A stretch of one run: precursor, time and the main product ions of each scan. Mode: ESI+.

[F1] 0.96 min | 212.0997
mass/charge;Abund
89.0597;0.058
90.9342;0.042
93.0314;0.045
93.0678;0.059
105.0327;0.485
105.0666;0.051
106.0357;0.052
109.0638;0.057
109.1025;0.043
110.1035;0.063
125.0622;0.042
125.9799;0.051
131.0046;0.059
135.0779;0.057
141.1245;0.064
149.0591;1.000
150.0624;0.170
151.0364;0.042
151.0660;0.112
151.0999;0.053
151.9392;0.059
153.0463;0.061
167.0737;0.066
171.1090;0.060
179.0734;0.048
181.0848;0.054
193.1173;0.047
195.1236;0.079

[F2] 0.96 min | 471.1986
mass/charge;Abund
130.0938;0.115
157.0862;0.113
177.1156;0.104
181.0500;0.104
200.1057;0.119
202.0988;0.113
233.0826;0.201
234.0804;0.113
236.9496;0.106
244.0864;0.155
252.7650;0.155
253.0780;0.111
260.1985;0.144
261.1091;0.241
266.9888;0.124
287.0690;0.144
296.1596;0.146
305.3432;0.166
317.0084;0.159
337.1046;1.000
338.1094;0.270
341.1938;0.106
355.2391;0.128
411.2521;0.111
413.1207;0.106
423.2589;0.106
453.2506;0.117
454.0847;0.128

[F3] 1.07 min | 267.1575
mass/charge;Abund
99.0439;1.000
114.0854;0.431
120.0798;0.610
124.0461;0.463
125.0356;0.406
128.0274;0.366
132.0967;0.528
133.0856;0.390
138.0595;0.447
153.0512;0.585
155.0720;0.569
173.1485;0.325
185.9888;0.561
188.0549;0.520
209.0731;0.455
213.1165;0.415
219.0424;0.423
227.1240;0.504
231.0292;0.366
231.0806;0.366
232.0849;0.358
249.0895;0.333
249.1215;0.447
250.1549;0.341
251.1084;0.366
251.1557;0.431
252.1553;0.504
265.1438;0.390

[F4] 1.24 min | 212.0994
mass/charge;Abund
75.9622;0.048
83.0833;0.064
90.0795;0.052
99.0446;0.062
105.0333;0.393
111.9343;0.064
119.0865;0.056
123.0525;0.052
137.0246;0.060
140.0687;0.044
149.0601;1.000
150.0623;0.126
150.0901;0.049
151.0407;0.062
151.1709;0.046
152.0546;0.067
153.0957;0.078
154.0515;0.060
177.0578;0.052
178.0403;0.056
181.0154;0.042
181.0555;0.048
195.1096;0.065
207.1262;0.051

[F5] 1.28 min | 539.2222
mass/charge;Abund
149.0591;0.125
159.9897;0.106
205.0174;0.180
225.1140;0.109
227.0943;0.119
227.1302;0.125
239.1151;0.109
268.2085;0.183
279.0262;0.101
283.1455;0.103
283.2559;0.109
299.1229;0.149
324.9729;0.098
331.1477;0.130
337.1066;1.000
338.1086;0.273
339.0990;0.151
349.1474;0.135
353.0846;0.125
365.1381;0.125
366.1543;0.141
379.1351;0.101
394.1243;0.111
406.0285;0.154
423.2429;0.151
498.4976;0.186
501.4935;0.151
509.9873;0.127

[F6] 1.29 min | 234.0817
mass/charge;Abund
86.0962;0.529
105.0707;0.606
111.0484;0.548
122.0550;0.433
123.0783;0.587
133.0237;0.539
133.1040;0.414
139.0750;0.567
151.0389;0.548
153.0857;0.548
165.0197;0.529
173.0466;0.644
173.0780;0.548
175.1502;0.404
178.9963;0.404
181.0866;0.577
181.9338;0.452
193.0518;0.336
195.0983;0.539
199.0996;0.971
200.1002;0.500
206.9459;0.183
215.0508;0.663
216.0636;0.558
217.1109;0.558
217.1344;0.577
218.0023;0.260
234.0821;1.000

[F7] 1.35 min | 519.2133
mass/charge;Abund
81.0679;0.169
131.0000;0.143
147.0635;0.185
188.0715;0.784
188.1066;0.167
189.0740;0.172
205.0655;0.112
205.0966;1.000
206.1011;0.300
233.0914;0.096
237.0474;0.159
249.0430;0.091
251.0138;0.138
276.0783;0.122
308.2329;0.135
311.0172;0.102
311.2451;0.102
313.1805;0.182
325.0549;0.096
334.0584;0.120
337.1055;0.331
338.1092;0.120
365.1472;0.190
379.1500;0.154
382.3540;0.099
390.0773;0.083
416.0833;0.091
483.0052;0.141

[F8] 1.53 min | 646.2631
mass/charge;Abund
105.0340;0.106
124.9956;0.080
149.0589;1.000
149.1805;0.086
150.0586;0.114
150.0827;0.103
217.0787;0.129
251.0738;0.104
266.1417;0.090
277.2854;0.088
295.1888;0.088
307.3403;0.093
308.0656;0.082
315.1235;0.472
316.1271;0.233
318.1287;0.080
332.1503;0.119
333.1692;0.078
335.1422;0.099
335.1749;0.086
337.1033;0.644
351.0962;0.090
383.1592;0.080
388.2265;0.078
435.0362;0.106
491.2008;0.116
552.0907;0.134
608.4396;0.093

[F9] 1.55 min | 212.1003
mass/charge;Abund
79.0509;0.053
92.0331;0.088
93.0333;0.069
105.0329;0.643
107.0894;0.067
123.0761;0.060
125.0622;0.076
125.9642;0.044
133.0810;0.043
133.1062;0.064
135.1136;0.067
137.0616;0.073
142.0707;0.051
144.0012;0.055
149.0588;1.000
150.0628;0.098
151.0600;0.058
151.1470;0.055
165.0477;0.058
170.0549;0.064
170.1275;0.058
170.9815;0.061
188.9828;0.041
193.1235;0.139
194.1229;0.064
196.1019;0.043
207.0516;0.061
209.0673;0.085

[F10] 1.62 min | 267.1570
mass/charge;Abund
97.0642;0.378
115.0748;0.342
120.0863;0.232
121.0598;0.311
125.0911;0.311
145.1005;0.201
153.9575;0.281
167.1047;0.293
179.0016;0.329
181.1194;0.250
182.1509;0.268
183.0965;0.305
193.1262;0.439
198.9375;0.256
205.1622;0.281
207.1345;0.378
210.0716;0.348
210.1234;0.250
227.0070;0.244
237.0871;0.451
247.0455;0.274
249.0430;0.262
249.0775;0.195
249.1026;0.311
249.1609;0.494
249.9284;0.317
253.0999;0.293
267.1546;1.000

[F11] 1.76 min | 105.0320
mass/charge;Abund
91.5208;0.253
97.2895;0.028
99.8354;0.028
105.0330;1.000

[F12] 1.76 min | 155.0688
mass/charge;Abund
91.0536;0.622
94.0387;0.577
95.0574;0.450
95.0831;1.000
97.0191;0.685
105.0319;0.297
109.0990;0.658
110.0805;0.640
111.0420;0.487
111.0860;0.469
113.1065;0.270
113.9622;0.631
119.0884;0.522
128.0813;0.703
137.1034;0.577
140.0425;0.514
155.0725;0.928

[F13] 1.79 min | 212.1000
mass/charge;Abund
105.0328;0.173
106.0387;0.077
111.0441;0.048
125.0666;0.044
149.0591;1.000
150.0617;0.100
195.1249;0.059

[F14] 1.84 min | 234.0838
mass/charge;Abund
88.9490;0.318
96.8666;0.311
100.0502;0.155
106.0388;0.372
113.0580;0.236
129.0733;0.365
131.0843;0.074
139.0822;0.399
141.1364;0.331
152.1059;0.311
157.0837;0.297
167.0689;0.446
179.0016;0.439
183.0617;0.324
188.1149;0.250
188.9993;0.311
189.1196;0.311
190.1489;0.277
195.0734;0.412
199.0919;0.405
199.1396;0.385
202.1101;0.500
209.0905;0.297
210.0631;0.405
217.1051;0.264
219.1073;0.385
234.0803;1.000

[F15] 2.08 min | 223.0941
mass/charge;Abund
85.0279;0.118
99.0802;0.127
117.0882;0.118
121.1059;0.170
127.0397;0.150
149.0204;0.173
157.9869;0.081
159.0757;0.176
159.9695;0.115
161.9670;0.095
167.0638;0.112
171.1117;0.153
175.7822;0.133
177.0865;0.161
178.0508;0.121
178.1224;0.161
180.1338;0.107
183.1021;0.121
188.1531;0.167
189.0267;0.135
190.1160;0.130
199.0050;0.158
199.0891;0.147
201.0546;0.121
205.1197;0.115
206.0946;0.109
210.0430;0.164
223.0929;1.000

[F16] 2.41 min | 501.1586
mass/charge;Abund
106.0429;0.205
112.0857;0.225
113.0664;0.201
137.0616;0.457
153.0537;0.201
160.9515;0.263
174.1492;0.249
189.0567;0.235
207.1392;0.201
219.1631;0.201
223.0857;0.195
231.1290;0.198
244.1329;0.205
251.1526;0.263
256.1548;0.198
261.1086;0.191
262.1260;0.195
263.1504;0.229
271.0971;0.328
281.1461;0.235
295.1103;0.191
313.1596;0.348
332.0959;0.191
408.6560;0.205
413.1328;0.215
440.1760;0.198
452.6710;0.201
501.1598;1.000

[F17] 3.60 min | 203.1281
mass/charge;Abund
75.0207;0.094
92.0503;0.100
93.0678;0.092
97.0665;0.098
97.0995;0.087
111.1143;0.092
115.1090;0.084
121.1009;0.373
123.1158;0.084
133.0981;0.085
138.8712;0.123
139.1103;0.146
140.1179;0.103
142.1583;0.062
149.1003;0.081
152.0789;0.107
157.1244;0.101
159.1182;0.101
167.1048;0.084
169.0195;0.079
169.1209;0.152
176.9833;0.082
181.0392;0.058
185.1180;0.205
187.0312;0.069
187.1343;0.152
193.1898;0.090
203.1261;1.000

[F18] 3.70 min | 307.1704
mass/charge;Abund
81.0697;0.172
99.0801;0.198
104.8690;0.185
107.0487;0.654
131.0470;0.646
133.0714;0.206
133.0888;0.180
135.0813;0.260
147.0611;0.180
162.0049;0.169
165.0974;0.241
173.0916;0.249
173.1281;0.169
178.1249;0.198
183.1281;0.198
187.1136;0.228
188.1211;0.327
202.1100;0.169
213.1293;0.338
229.0950;0.177
245.1185;0.180
269.2184;0.182
270.1324;0.172
271.1887;0.188
288.1950;0.252
291.1756;0.292
305.1411;0.228
307.1686;1.000

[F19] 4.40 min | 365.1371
mass/charge;Abund
100.0462;0.058
105.0361;0.064
121.1023;0.058
125.0956;0.054
127.1002;0.066
149.0616;0.055
151.1439;0.058
152.9922;0.051
157.0488;0.062
161.1483;0.051
163.1125;0.051
191.0074;0.074
209.0473;0.051
220.0056;0.051
236.1455;0.062
237.0171;0.072
237.0537;0.053
245.1061;0.056
266.9694;0.052
280.1960;0.060
311.1566;0.051
329.7274;0.056
330.1951;0.071
345.1656;0.061
349.2266;0.059
363.2160;0.051
363.2624;0.055
365.1362;1.000

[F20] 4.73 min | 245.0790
mass/charge;Abund
93.0659;0.144
98.0578;0.161
105.0319;0.109
109.1045;0.199
119.0863;0.188
125.0533;0.117
159.9719;0.057
170.0938;0.128
171.0336;0.153
171.1350;0.090
173.0779;0.158
183.0589;0.090
184.1930;0.120
187.0992;0.101
189.1140;0.095
195.9794;0.155
199.1227;0.098
204.0931;0.120
206.1144;0.038
206.1972;0.142
208.1084;0.142
209.1179;0.261
209.1460;0.125
226.0856;0.193
227.1659;0.131
228.1016;0.106
228.1467;0.101
245.0774;1.000

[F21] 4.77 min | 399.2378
mass/charge;Abund
102.8793;0.428
125.0945;0.701
131.0840;0.415
153.1272;0.402
163.1248;0.395
167.9458;0.402
169.1149;0.402
173.1160;0.422
197.0212;0.402
205.1164;0.463
211.1416;0.415
219.1921;0.490
227.1289;0.844
243.2077;0.476
247.1358;0.408
253.0932;0.408
271.1424;0.463
291.1888;0.483
294.2054;0.503
305.1606;0.415
321.1061;0.517
337.1956;0.456
355.1484;0.415
359.6732;0.402
368.2286;0.469
388.6841;0.435
397.2532;0.497
399.2401;1.000

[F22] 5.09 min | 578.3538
mass/charge;Abund
125.0937;0.255
142.0707;0.197
162.1112;0.197
164.0914;0.195
171.0991;0.512
174.1203;0.192
181.0607;0.260
213.1118;0.392
227.1274;0.582
255.1598;0.249
261.1153;0.231
329.1672;0.361
337.1091;1.000
338.1158;0.330
365.1362;0.514
366.1465;0.229
374.2294;0.234
387.2404;0.382
401.2141;0.296
415.2358;0.203
525.3040;0.371
543.3250;0.504
544.3264;0.387
559.3454;0.213
561.3316;0.216
575.3172;0.335
576.3483;0.312
578.3501;0.335

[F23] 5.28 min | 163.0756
mass/charge;Abund
87.1154;0.034
105.0349;0.441
106.0386;0.356
130.0755;0.299
139.9813;0.316
145.1843;0.158
147.0875;0.328
159.1306;0.034
163.0747;1.000

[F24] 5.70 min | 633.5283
mass/charge;Abund
105.0318;0.122
109.0670;0.111
125.1021;0.140
133.0835;0.189
149.0591;1.000
150.0639;0.133
173.1177;0.143
189.1093;0.108
201.1218;0.094
217.1633;0.111
227.1240;0.139
229.0811;0.089
236.2398;0.093
239.2005;0.127
263.2346;0.119
281.2458;0.142
293.2092;0.124
296.1898;0.089
297.2423;0.138
299.2593;0.241
317.2698;0.149
337.1036;0.388
415.2393;0.106
477.3115;0.093
577.3326;0.117
595.3389;0.107
613.3596;0.135
631.4080;0.103

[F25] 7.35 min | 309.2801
mass/charge;Abund
85.1012;0.378
86.0151;0.373
97.0662;0.368
101.0648;0.378
107.1059;0.324
109.1238;0.389
133.0994;0.373
135.0464;0.827
135.1160;0.335
137.1324;0.605
141.1269;0.324
147.1142;0.557
152.1181;0.416
161.0944;0.470
165.1669;0.676
177.1632;0.465
179.1795;0.541
195.1344;0.335
203.1032;0.341
214.1917;0.330
220.1029;0.324
235.2421;0.341
245.2287;0.697
246.2437;0.351
251.1683;0.389
263.2361;1.000
274.1924;0.411
309.2778;0.660

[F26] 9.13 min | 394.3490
mass/charge;Abund
99.0820;0.105
109.1023;0.114
112.0392;0.150
115.0769;0.150
132.9983;0.135
133.0877;0.097
141.1692;0.114
145.1004;0.230
159.1177;0.079
173.1326;0.097
195.1328;0.144
199.1471;0.122
201.1303;0.135
241.9972;0.086
242.2014;0.157
287.2269;0.120
290.2907;0.086
297.2377;0.094
322.2561;0.120
323.2634;0.099
337.1097;0.109
349.1949;0.101
352.3557;0.094
373.1929;0.105
377.3307;0.461
378.3281;0.122
392.2038;0.109
394.3471;1.000

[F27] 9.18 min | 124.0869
mass/charge;Abund
82.9363;0.023
93.0293;0.019
95.8711;0.008
106.0279;0.030
124.0869;1.000

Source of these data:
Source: Homo sapiens
Instrument: maXis
Preparation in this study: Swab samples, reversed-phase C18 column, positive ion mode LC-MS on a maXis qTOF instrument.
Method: C18 column, positive mode, maXis
Material: swab, ear
Data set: Surferbiome Morocco
Repository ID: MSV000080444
